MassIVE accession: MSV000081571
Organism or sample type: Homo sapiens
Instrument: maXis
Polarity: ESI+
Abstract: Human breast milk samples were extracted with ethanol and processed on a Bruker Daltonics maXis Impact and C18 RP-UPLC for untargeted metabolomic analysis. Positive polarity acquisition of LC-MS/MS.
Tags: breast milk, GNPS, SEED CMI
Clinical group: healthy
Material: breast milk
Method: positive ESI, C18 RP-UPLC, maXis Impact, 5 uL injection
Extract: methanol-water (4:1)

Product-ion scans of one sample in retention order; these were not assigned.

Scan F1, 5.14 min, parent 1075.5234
110.074 (26), 129.102 (28), 183.149 (75), 211.144 (38), 226.118 (100), 323.168 (36), 354.176 (25), 436.255 (57), 470.246 (28), 484.789 (27), 511.291 (33), 624.364 (34), 626.381 (27), 640.372 (26)

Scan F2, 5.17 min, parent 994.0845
110.072 (27), 183.149 (56), 205.119 (25), 211.143 (55), 226.117 (100), 323.170 (42), 354.175 (25), 453.242 (20), 470.244 (20), 511.287 (22), 552.312 (22), 624.379 (26), 640.383 (47), 903.004 (20)

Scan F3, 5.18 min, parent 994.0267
110.072 (25), 183.148 (78), 211.146 (44), 226.120 (100), 268.132 (22), 286.139 (37), 323.174 (36), 327.167 (22), 354.188 (24), 421.275 (22), 436.248 (22), 470.244 (23), 624.370 (32), 697.371 (23)

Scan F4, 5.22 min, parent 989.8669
110.071 (40), 183.149 (84), 198.126 (35), 211.144 (79), 226.119 (100), 227.121 (32), 323.172 (38), 327.169 (32), 354.177 (40), 436.260 (29), 453.249 (39), 598.298 (33), 624.368 (31), 640.376 (40)

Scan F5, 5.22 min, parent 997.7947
183.149 (43), 198.121 (35), 211.145 (44), 226.119 (100), 268.132 (32), 286.137 (24), 323.174 (35), 354.182 (33), 381.217 (35), 399.225 (33), 436.255 (43), 511.289 (28), 624.377 (36), 697.364 (26)

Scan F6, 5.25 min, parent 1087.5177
183.147 (44), 198.122 (32), 211.143 (39), 226.119 (100), 268.129 (70), 286.140 (41), 323.170 (30), 327.167 (27), 339.201 (28), 381.212 (66), 399.226 (44), 436.257 (41), 511.279 (31), 624.368 (32)

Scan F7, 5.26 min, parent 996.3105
183.148 (35), 211.140 (31), 226.118 (100), 268.128 (15), 286.140 (28), 323.165 (26), 334.183 (14), 381.211 (21), 399.220 (17), 436.255 (19), 507.221 (16), 511.285 (25), 624.372 (18), 729.410 (20)

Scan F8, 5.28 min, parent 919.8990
110.073 (30), 115.090 (27), 183.150 (32), 211.142 (29), 226.120 (100), 226.153 (43), 227.122 (40), 233.130 (26), 309.157 (39), 323.173 (57), 354.176 (29), 507.224 (37), 640.374 (27), 697.361 (31)

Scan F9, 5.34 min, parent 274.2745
88.079 (15), 102.095 (8), 106.087 (11), 139.012 (6), 147.924 (8), 163.089 (6), 180.983 (10), 194.968 (6), 230.254 (10), 239.127 (7), 256.268 (30), 257.138 (8), 257.269 (26), 274.276 (100)

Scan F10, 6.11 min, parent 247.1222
118.945 (10), 119.010 (13), 123.011 (13), 127.002 (8), 146.991 (9), 163.029 (8), 165.049 (8), 166.064 (9), 177.088 (8), 205.078 (12), 229.110 (36), 247.121 (100)

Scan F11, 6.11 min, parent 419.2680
211.100 (10), 229.113 (14), 247.122 (63), 248.123 (3), 265.132 (100), 266.132 (11), 267.133 (2), 283.142 (9), 419.268 (3)

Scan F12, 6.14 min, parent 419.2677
100.992 (4), 131.000 (6), 158.943 (4), 211.101 (21), 229.110 (44), 230.115 (4), 247.122 (79), 248.123 (11), 265.132 (100), 266.130 (4), 283.141 (14), 297.856 (4), 333.068 (4), 419.272 (4)

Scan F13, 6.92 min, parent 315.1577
101.975 (6), 108.992 (5), 109.114 (5), 149.015 (5), 149.059 (13), 179.077 (6), 208.209 (7), 239.129 (20), 249.165 (5), 257.141 (37), 257.176 (6), 272.196 (5), 275.156 (100), 293.164 (59)

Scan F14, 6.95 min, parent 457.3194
239.130 (14), 257.143 (24), 258.150 (3), 275.154 (100), 276.155 (17), 277.186 (6), 293.163 (41), 294.167 (7), 311.173 (7)

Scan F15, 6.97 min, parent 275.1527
146.998 (5), 147.032 (3), 149.020 (2), 153.073 (2), 163.055 (2), 177.045 (2), 179.019 (2), 188.159 (2), 203.061 (2), 239.135 (17), 240.136 (4), 257.142 (25), 258.146 (7), 275.153 (100)

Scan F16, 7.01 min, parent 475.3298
239.132 (18), 255.109 (3), 257.141 (11), 258.144 (5), 275.152 (100), 276.157 (11), 291.121 (4), 293.163 (39), 294.167 (6), 311.173 (5), 318.979 (3), 353.164 (3), 457.332 (5), 459.234 (3)

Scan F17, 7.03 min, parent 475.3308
162.947 (4), 195.110 (3), 239.134 (12), 240.138 (4), 257.140 (17), 259.147 (3), 275.153 (100), 275.197 (4), 276.157 (13), 291.122 (6), 293.163 (48), 294.168 (9), 311.173 (10), 330.886 (3)

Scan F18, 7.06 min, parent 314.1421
105.034 (8), 114.988 (5), 169.004 (6), 174.987 (9), 239.135 (12), 257.145 (15), 269.078 (6), 271.096 (6), 275.154 (100), 276.158 (19), 291.123 (5), 293.164 (47), 294.166 (7), 295.167 (6)

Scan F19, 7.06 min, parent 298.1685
107.090 (6), 130.963 (6), 135.129 (7), 149.021 (6), 176.149 (8), 189.082 (7), 197.110 (7), 202.951 (7), 239.129 (24), 257.144 (26), 275.153 (100), 276.159 (21), 278.187 (6), 293.165 (50)

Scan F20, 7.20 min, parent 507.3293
250.945 (7), 336.331 (11), 367.320 (8), 372.909 (7), 384.029 (7), 385.224 (7), 385.731 (7), 399.119 (8), 435.145 (7), 461.267 (10), 465.223 (7), 478.318 (12), 487.192 (8), 507.328 (100)

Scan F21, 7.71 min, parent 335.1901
146.996 (10), 151.972 (8), 167.001 (16), 169.019 (9), 174.993 (12), 178.981 (11), 179.124 (9), 189.007 (11), 203.022 (14), 275.104 (10), 317.178 (75), 318.181 (29), 333.155 (18), 335.191 (100)

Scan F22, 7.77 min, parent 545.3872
89.059 (6), 128.942 (5), 134.967 (5), 205.075 (6), 245.125 (6), 262.930 (5), 281.030 (6), 317.175 (61), 318.181 (16), 335.191 (100), 336.191 (17), 342.328 (7), 398.271 (6), 462.849 (5)

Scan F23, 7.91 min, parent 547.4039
184.075 (6), 240.024 (6), 253.131 (5), 261.046 (5), 265.001 (5), 293.180 (30), 294.180 (15), 311.190 (86), 311.248 (6), 312.194 (18), 329.201 (100), 330.202 (22), 331.226 (5), 506.362 (5)

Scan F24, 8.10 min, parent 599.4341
319.193 (23), 320.199 (5), 337.205 (100), 338.209 (17), 339.206 (3), 355.216 (18), 356.216 (7)

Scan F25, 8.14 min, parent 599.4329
111.081 (2), 236.247 (2), 319.197 (29), 320.195 (6), 321.192 (2), 321.232 (7), 337.204 (100), 338.208 (13), 338.377 (3), 339.204 (9), 355.213 (15), 433.297 (2)

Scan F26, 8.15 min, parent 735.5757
144.964 (4), 184.072 (60), 298.112 (3), 319.194 (5), 325.200 (4), 337.207 (4), 338.208 (4), 365.111 (6), 379.281 (100), 380.285 (16), 381.275 (5), 411.208 (4), 429.314 (3), 617.514 (4)

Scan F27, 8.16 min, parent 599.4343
187.862 (2), 263.044 (2), 311.254 (2), 319.193 (20), 320.203 (4), 321.242 (3), 337.206 (100), 338.209 (28), 339.240 (3), 339.309 (2), 355.217 (20), 356.218 (4)

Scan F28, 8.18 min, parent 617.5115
184.078 (23), 189.006 (54), 239.056 (40), 334.172 (34), 335.164 (100), 336.173 (28), 337.165 (51), 339.163 (39), 352.207 (24), 415.976 (31), 476.002 (29), 540.003 (55), 558.019 (30), 617.508 (96)

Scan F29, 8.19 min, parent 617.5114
189.006 (18), 199.035 (13), 333.157 (18), 334.169 (34), 335.164 (48), 336.169 (26), 337.164 (19), 353.187 (14), 393.979 (18), 455.987 (28), 477.987 (18), 540.006 (51), 558.014 (42), 617.511 (100)

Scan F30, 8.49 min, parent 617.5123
135.116 (15), 147.118 (13), 264.275 (30), 317.137 (13), 331.952 (12), 413.974 (30), 427.835 (12), 474.189 (13), 475.986 (22), 476.995 (12), 477.994 (34), 540.006 (74), 558.016 (12), 617.505 (100)

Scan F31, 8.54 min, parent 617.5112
269.083 (2), 313.274 (7), 336.188 (4), 354.195 (9), 355.196 (3), 361.277 (2), 372.200 (2), 393.972 (3), 415.978 (2), 475.994 (3), 477.992 (3), 540.001 (11), 558.009 (3), 617.511 (100)

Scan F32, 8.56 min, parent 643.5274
110.107 (2), 184.074 (9), 210.859 (2), 264.277 (3), 276.940 (2), 319.110 (3), 339.285 (10), 340.292 (4), 342.309 (3), 361.268 (4), 416.997 (3), 641.427 (10), 641.933 (8), 643.527 (100)

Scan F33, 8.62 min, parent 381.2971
131.000 (16), 151.005 (22), 157.016 (20), 161.011 (16), 170.993 (34), 174.988 (34), 176.985 (22), 181.053 (17), 185.013 (45), 189.005 (100), 191.005 (18), 199.023 (17), 203.019 (22), 217.039 (17)

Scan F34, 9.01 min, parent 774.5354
107.090 (3), 141.131 (3), 145.099 (5), 159.117 (6), 184.073 (100), 185.075 (6), 337.327 (4), 385.272 (17), 386.274 (5), 391.281 (4), 617.509 (4), 633.582 (11), 634.584 (5), 771.654 (4)

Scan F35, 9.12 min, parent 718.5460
96.088 (6), 184.072 (30), 239.237 (25), 251.147 (5), 265.259 (11), 282.285 (5), 313.272 (5), 314.273 (5), 337.271 (6), 575.504 (100), 576.505 (33), 577.518 (76), 578.521 (23), 580.529 (5)

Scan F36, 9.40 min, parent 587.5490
153.096 (6), 158.047 (4), 184.074 (11), 296.876 (5), 365.114 (5), 385.737 (4), 587.548 (100)

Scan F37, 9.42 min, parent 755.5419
86.098 (3), 115.074 (4), 125.000 (5), 175.131 (4), 184.072 (100), 264.268 (4), 361.275 (7), 362.278 (5), 505.332 (6), 506.340 (4), 617.522 (3), 621.416 (4), 694.515 (3), 753.598 (4)

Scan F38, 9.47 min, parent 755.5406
125.006 (8), 135.117 (6), 184.073 (100), 233.177 (6), 291.214 (10), 361.275 (24), 367.318 (6), 389.251 (6), 390.265 (5), 427.061 (5), 447.293 (7), 505.337 (8), 621.417 (5), 679.444 (5)

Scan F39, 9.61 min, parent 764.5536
113.137 (5), 117.095 (7), 164.003 (5), 184.072 (100), 185.075 (13), 186.085 (5), 233.172 (5), 341.305 (6), 385.278 (7), 623.495 (8), 625.517 (20), 626.539 (5), 723.498 (9), 762.600 (10)

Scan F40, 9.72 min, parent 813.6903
109.101 (5), 175.129 (7), 184.075 (100), 185.077 (10), 207.993 (10), 367.260 (5), 429.280 (5), 447.290 (14), 505.333 (4), 627.529 (6), 629.552 (7), 638.300 (4), 643.536 (5), 653.068 (4)

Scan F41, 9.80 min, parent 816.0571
117.090 (14), 184.072 (100), 185.071 (11), 255.159 (11), 314.195 (9), 389.251 (9), 447.294 (18), 505.332 (16), 564.370 (15), 621.412 (26), 680.461 (10), 737.491 (11), 814.544 (9), 816.062 (73)

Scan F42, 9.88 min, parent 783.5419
87.046 (15), 175.133 (9), 180.142 (8), 184.075 (100), 203.130 (12), 359.210 (8), 417.240 (27), 475.289 (29), 533.327 (17), 534.334 (8), 589.344 (7), 591.367 (8), 649.410 (11), 765.499 (9)

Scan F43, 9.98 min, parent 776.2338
167.055 (27), 223.063 (51), 225.039 (21), 266.999 (19), 285.011 (48), 299.061 (63), 300.064 (35), 355.069 (100), 356.068 (34), 357.068 (17), 359.030 (57), 360.030 (22), 373.086 (14), 429.088 (19)
